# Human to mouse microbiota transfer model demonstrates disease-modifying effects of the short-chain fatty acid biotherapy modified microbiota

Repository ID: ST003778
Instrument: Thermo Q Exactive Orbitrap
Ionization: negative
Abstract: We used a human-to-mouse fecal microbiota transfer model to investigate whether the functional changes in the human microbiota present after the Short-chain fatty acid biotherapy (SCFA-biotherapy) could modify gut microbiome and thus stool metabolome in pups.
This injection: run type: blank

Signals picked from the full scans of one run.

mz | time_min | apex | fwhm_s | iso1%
597.385 | 11.56 | 3.4e4 | 6 | -
187.061 | 11.56 | 3.3e4 | 18 | -
392.459 | 11.58 | 6.4e4 | 19 | -
166.983 | 11.58 | 5.6e4 | 29 | -
919.688 | 11.58 | 4.7e4 | 16 | -
777.741 | 11.58 | 4.5e4 | 8 | -
666.278 | 11.58 | 4.3e4 | 27 | -
1116.631 | 11.58 | 3.8e4 | 10 | -
344.059 | 11.59 | 9.7e4 | 18 | -
663.803 | 11.59 | 6.8e4 | 6 | -
614.798 | 11.59 | 4.9e4 | 21 | -
450.023 | 11.59 | 4.1e4 | 10 | -
555.988 | 11.59 | 3.8e4 | 19 | -
124.991 | 11.59 | 3.4e4 | 14 | -
445.442 | 11.61 | 6.8e4 | 17 | -
372.463 | 11.61 | 5.0e4 | 11 | -
91.022 | 11.61 | 4.1e4 | 26 | -
214.106 | 11.61 | 3.9e4 | 4 | -
125.035 | 11.61 | 3.5e4 | 31 | -
573.396 | 11.61 | 3.4e4 | 9 | -
197.938 | 11.61 | 3.3e4 | 9 | -
278.088 | 11.62 | 1.3e5 | 18 | -
425.445 | 11.62 | 6.8e4 | 10 | -
112.040 | 11.62 | 3.6e4 | 16 | -
736.796 | 11.64 | 5.1e4 | 10 | -
822.724 | 11.64 | 5.0e4 | 15 | -
384.052 | 11.64 | 4.9e4 | 18 | -
368.884 | 11.65 | 7.4e4 | 36 | -
752.075 | 11.65 | 5.3e4 | 8 | -
140.972 | 11.65 | 4.2e4 | 32 | -
143.071 | 11.65 | 4.1e4 | 24 | -
690.354 | 11.65 | 3.4e4 | 5 | -
128.071 | 11.67 | 4.9e4 | 8 | -
103.015 | 11.67 | 4.2e4 | 22 | -
553.798 | 11.67 | 4.0e4 | 18 | -
122.954 | 11.67 | 3.7e4 | 10 | -
184.961 | 11.69 | 6.8e4 | 17 | -
420.876 | 11.69 | 6.2e4 | 9 | -
443.353 | 11.69 | 5.2e4 | 37 | -
193.120 | 11.69 | 4.2e4 | 10 | -
